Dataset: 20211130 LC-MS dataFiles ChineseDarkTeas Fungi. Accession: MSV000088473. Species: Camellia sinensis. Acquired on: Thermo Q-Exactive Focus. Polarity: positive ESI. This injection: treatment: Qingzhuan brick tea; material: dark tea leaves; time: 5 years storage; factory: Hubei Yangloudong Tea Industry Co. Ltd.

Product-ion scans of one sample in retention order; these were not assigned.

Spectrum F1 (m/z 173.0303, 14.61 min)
x: [173.0304,150.0145,132.0039,126.9987,122.0195,104.0088,100.1121,99.0035,97.0078,80.9930]
rel: [46,1000,217,40,820,61,31,311,86,42]

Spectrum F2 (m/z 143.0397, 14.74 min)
x: [120.0238,114.1154,100.1122,97.0078,88.0233,85.0762,79.0180,70.0127,61.0074,56.9652]
rel: [156,111,32,88,376,31,1000,310,44,298]

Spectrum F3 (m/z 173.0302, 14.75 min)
x: [173.0304,150.0144,132.0037,122.0194,104.0085,100.1123,99.0035,97.0077,80.9926,78.9972]
rel: [38,1000,204,742,56,29,292,69,43,28]

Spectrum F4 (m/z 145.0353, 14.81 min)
x: [145.0354,122.0194,104.0087,100.1122,99.0034,97.0078,80.9928,78.9972,60.9868]
rel: [25,1000,53,17,49,100,38,105,63]

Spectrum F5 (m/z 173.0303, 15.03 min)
x: [173.0302,150.0144,132.0037,126.9983,122.0195,104.0087,100.1122,99.0035,97.0077,80.9926]
rel: [58,1000,206,28,749,48,35,300,57,40]

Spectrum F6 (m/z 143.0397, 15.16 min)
x: [120.0239,114.1154,100.1122,97.0078,88.0234,85.0762,79.0181,70.0128,61.0076,56.9652]
rel: [126,105,31,59,293,28,1000,305,42,293]

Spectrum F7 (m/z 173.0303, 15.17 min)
x: [173.0307,150.0144,145.0354,132.0038,122.0195,108.9882,104.0087,99.0035,97.0079,80.9929]
rel: [54,1000,32,221,784,27,60,300,83,54]

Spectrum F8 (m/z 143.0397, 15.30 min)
x: [120.0238,114.1154,100.1123,97.0078,88.0233,85.0762,79.0181,70.0128,61.0075,56.9652]
rel: [88,106,31,41,293,37,1000,316,49,292]

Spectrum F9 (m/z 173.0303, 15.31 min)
x: [150.0144,132.0037,129.8260,122.0194,104.0090,99.0035,96.9101,80.9931]
rel: [1000,270,30,928,150,277,33,56]

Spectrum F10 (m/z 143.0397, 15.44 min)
x: [120.0238,114.1154,100.1121,97.0078,88.0233,85.0762,79.0180,70.0127,61.0075,56.9652]
rel: [67,94,29,41,307,26,1000,308,55,297]

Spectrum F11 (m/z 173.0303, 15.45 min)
x: [173.0301,150.0144,132.0038,126.9985,122.0195,104.0087,100.1122,99.0035,97.0079,80.9927]
rel: [72,1000,216,34,805,55,47,327,82,54]

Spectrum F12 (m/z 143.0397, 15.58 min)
x: [120.0238,114.1154,100.1122,97.0079,88.0233,85.0761,79.0180,70.0128,61.0074,56.9652]
rel: [52,72,27,27,250,22,1000,315,56,292]

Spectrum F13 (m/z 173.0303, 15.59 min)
x: [173.0305,150.0144,132.0038,128.1435,122.0194,104.0085,100.1121,99.0035,97.0078,80.9926]
rel: [68,1000,204,33,744,61,47,290,77,48]

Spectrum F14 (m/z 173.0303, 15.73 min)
x: [173.0306,150.0144,145.0352,132.0037,122.0194,104.0087,100.1120,99.0034,97.0078,80.9929]
rel: [73,1000,29,236,776,59,55,315,76,55]

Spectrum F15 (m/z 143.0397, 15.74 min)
x: [120.0239,114.1153,100.1122,97.0079,88.0233,79.0180,72.0811,70.0128,61.0075,56.9652]
rel: [40,53,29,23,259,1000,16,317,49,291]

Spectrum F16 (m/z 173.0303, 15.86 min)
x: [173.0302,150.0144,132.0038,126.9984,122.0195,104.0088,100.1123,99.0035,97.0078,80.9928]
rel: [67,1000,235,35,876,78,66,321,67,63]

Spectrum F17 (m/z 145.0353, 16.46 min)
x: [145.0354,122.0194,121.9664,104.0084,100.1123,99.0036,97.0078,81.0145,78.9971,62.9293]
rel: [85,1000,162,38,79,68,197,92,60,77]

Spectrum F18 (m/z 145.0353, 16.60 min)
x: [122.0193,121.9660,105.8952,100.1122,97.0078,90.0196,81.0146,78.9970,62.9295,60.9868]
rel: [1000,214,28,117,116,33,53,42,69,47]

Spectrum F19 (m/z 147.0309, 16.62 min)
x: [147.0310,142.0258,124.0152,123.9647,122.0196,106.0043,99.0034,97.0078,78.9973,60.9869]
rel: [105,157,1000,37,25,27,41,78,34,18]

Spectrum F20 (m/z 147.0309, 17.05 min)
x: [147.0310,142.0256,124.0151,123.9646,122.0206,106.0053,99.0033,97.0081,78.9971,64.9276]
rel: [34,54,1000,235,31,37,33,43,64,151]

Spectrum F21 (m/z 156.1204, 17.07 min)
x: [133.1045,112.9308,105.0732,93.0367,77.0419,75.0259,62.9901,59.0315,54.0349]
rel: [340,28,1000,42,284,52,46,145,22]

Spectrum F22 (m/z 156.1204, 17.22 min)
x: [156.1204,133.1045,128.0891,105.0732,93.0369,87.0625,77.0419,75.0263,62.9901,59.0314]
rel: [40,252,103,1000,123,41,369,41,49,71]

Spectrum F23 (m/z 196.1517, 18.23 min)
x: [196.1519,173.1359,107.0523,105.0732,91.0576,81.0700,79.0212,73.0469,62.9900,61.0108]
rel: [92,683,84,112,1000,143,58,157,55,220]

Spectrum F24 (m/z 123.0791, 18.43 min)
x: [123.0808,81.0700,67.0546]
rel: [1000,868,187]

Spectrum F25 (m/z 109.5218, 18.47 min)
x: [98.0139,96.0094,87.0042,86.0065,84.0031,77.9989,74.9977,72.9377,68.9939,65.9926]
rel: [26,84,1000,27,18,206,146,17,28,71]

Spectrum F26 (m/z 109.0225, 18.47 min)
x: [95.0119,86.0065,77.0011,70.9420,67.9960,67.0546,59.0342,57.8959,56.0264]
rel: [48,1000,215,45,29,91,19,17,18]

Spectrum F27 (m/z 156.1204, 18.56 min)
x: [156.1208,133.1045,128.0893,105.0732,100.0578,93.0368,87.0626,77.0419,72.9374,59.0315]
rel: [53,293,91,1000,44,115,56,352,43,65]

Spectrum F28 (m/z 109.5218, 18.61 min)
x: [98.0138,96.0095,90.9480,89.0085,87.0042,84.0030,77.9989,74.9978,71.9406,65.9924]
rel: [123,76,59,56,1000,40,219,205,44,62]

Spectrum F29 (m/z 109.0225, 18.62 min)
x: [109.0227,106.9632,95.0121,88.9525,86.0066,81.0702,77.0012,70.9421,67.9960,67.0546]
rel: [40,34,80,54,1000,50,228,20,49,118]

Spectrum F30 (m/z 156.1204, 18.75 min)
x: [133.1047,128.0886,105.0732,93.0367,87.0626,86.0422,84.8678,77.0419,75.0262,59.0316]
rel: [311,33,1000,108,40,27,23,270,28,166]
